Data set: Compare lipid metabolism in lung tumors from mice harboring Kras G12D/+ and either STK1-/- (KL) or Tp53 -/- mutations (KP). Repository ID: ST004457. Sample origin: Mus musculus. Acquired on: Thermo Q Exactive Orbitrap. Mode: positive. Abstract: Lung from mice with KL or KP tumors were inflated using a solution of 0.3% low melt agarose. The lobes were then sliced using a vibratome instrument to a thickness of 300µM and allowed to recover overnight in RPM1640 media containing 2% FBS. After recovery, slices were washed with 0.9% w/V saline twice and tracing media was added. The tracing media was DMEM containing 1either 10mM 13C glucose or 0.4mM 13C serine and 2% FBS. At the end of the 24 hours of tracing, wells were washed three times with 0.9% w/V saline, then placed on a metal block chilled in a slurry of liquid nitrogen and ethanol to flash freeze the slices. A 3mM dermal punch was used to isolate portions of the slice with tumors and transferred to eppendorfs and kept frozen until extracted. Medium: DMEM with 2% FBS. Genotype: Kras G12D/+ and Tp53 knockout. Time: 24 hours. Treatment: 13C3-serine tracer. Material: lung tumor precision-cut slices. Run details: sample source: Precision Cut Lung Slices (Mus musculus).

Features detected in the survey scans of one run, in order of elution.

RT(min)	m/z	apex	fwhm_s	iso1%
14.37	577.517	5.4e6	7	42
14.37	753.428	5.1e6	6	38
14.37	840.728	1.2e6	5	-
14.37	933.850	6.2e5	8	-
14.37	913.762	5.9e5	21	-
14.37	863.784	5.0e5	12	-
14.37	786.600	2.1e6	2	33
14.37	724.527	1.5e6	4	47
14.37	810.600	1.3e6	2	-
14.37	720.590	1.2e6	3	-
14.37	783.573	1.1e6	3	-
14.37	921.776	7.3e5	11	-
14.37	878.700	5.8e5	10	72
14.37	1030.805	5.3e5	14	-
14.38	631.566	2.4e6	6	-
14.38	808.702	1.1e6	7	68
14.38	593.490	6.3e5	6	-
14.38	864.647	5.2e5	12	-
14.39	876.646	2.6e6	7	64
14.39	669.628	5.2e5	14	-
14.39	613.555	5.0e5	6	-
14.40	826.713	4.1e6	7	65
14.40	596.561	2.4e6	6	39
14.40	848.694	1.1e6	6	66
14.40	866.662	6.9e5	12	-
14.41	671.573	2.2e6	15	-
14.41	932.806	1.8e6	23	63
14.41	632.569	1.3e6	6	35
14.41	846.685	1.1e6	17	-
14.41	1005.848	7.9e5	18	-
14.41	865.553	7.1e5	11	46
14.41	1049.897	6.5e5	19	81
14.41	889.726	5.9e5	17	-
14.42	908.806	4.9e6	24	-
14.42	902.759	1.4e6	14	-
14.42	874.687	5.1e5	14	70
14.43	861.743	5.5e5	7	72
14.44	1004.845	9.7e5	19	-
14.44	653.550	9.7e5	9	41
14.44	670.577	3.7e6	7	-
14.44	909.810	3.5e6	21	39
14.44	903.763	7.7e5	15	-
14.45	696.626	3.1e6	7	44
14.45	608.624	6.1e5	8	-
14.45	1006.852	5.5e5	16	53
14.46	645.543	2.2e6	7	46
14.46	647.614	7.2e5	6	-
14.47	918.694	4.3e6	9	57
14.47	839.698	3.5e6	8	-
14.47	958.786	1.6e6	13	64
14.47	1003.842	1.5e6	25	-
14.47	1022.817	1.1e6	21	70
14.47	646.611	7.9e5	7	-
14.48	934.785	1.6e6	42	-
14.48	623.561	1.0e6	6	45
14.49	690.603	3.1e6	7	50
14.50	655.566	2.2e6	13	-
14.50	846.292	1.5e6	6	85
14.50	673.577	6.5e5	7	-
14.51	632.634	3.3e6	8	53
14.51	607.556	8.6e5	7	-
14.51	1000.832	1.5e6	59	-
14.51	874.629	8.0e5	7	68
14.53	690.636	5.7e5	7	54
14.54	603.532	1.9e6	8	43
14.54	921.855	1.2e6	21	-
14.54	944.715	1.2e6	24	-
14.54	975.811	6.7e5	34	-
14.56	654.566	2.3e6	8	-
14.56	673.629	1.7e6	6	67
14.57	844.733	3.9e6	12	-
14.57	828.647	3.5e6	7	54
14.57	648.593	3.4e6	6	50
14.57	672.626	2.3e6	6	-
14.57	945.713	7.2e5	10	44
14.57	978.760	6.5e5	27	-
14.57	891.811	5.4e5	23	-
14.58	996.801	2.6e6	17	71
14.58	728.582	1.5e6	5	55
14.58	851.696	1.3e6	9	53
14.58	878.664	5.2e5	10	74
14.58	658.610	1.6e6	6	47
14.58	632.569	1.4e6	8	-
14.58	855.668	6.1e5	8	-
14.59	993.764	5.3e6	11	-
14.59	846.736	4.0e6	20	-
14.59	694.670	2.6e6	6	53
14.59	629.550	2.1e6	7	41
14.59	794.650	8.2e5	6	61
14.59	584.561	6.0e5	45	-
14.59	957.810	5.0e5	24	-
14.60	646.577	4.8e6	6	46
14.60	990.754	2.6e6	11	79
14.60	916.677	7.4e5	11	57
14.60	914.816	5.8e5	29	-
14.61	916.738	3.4e6	30	-
14.61	772.687	1.9e6	18	25
14.61	1001.836	1.2e6	30	-
14.61	855.729	9.1e5	9	49
14.61	651.533	7.1e5	7	-
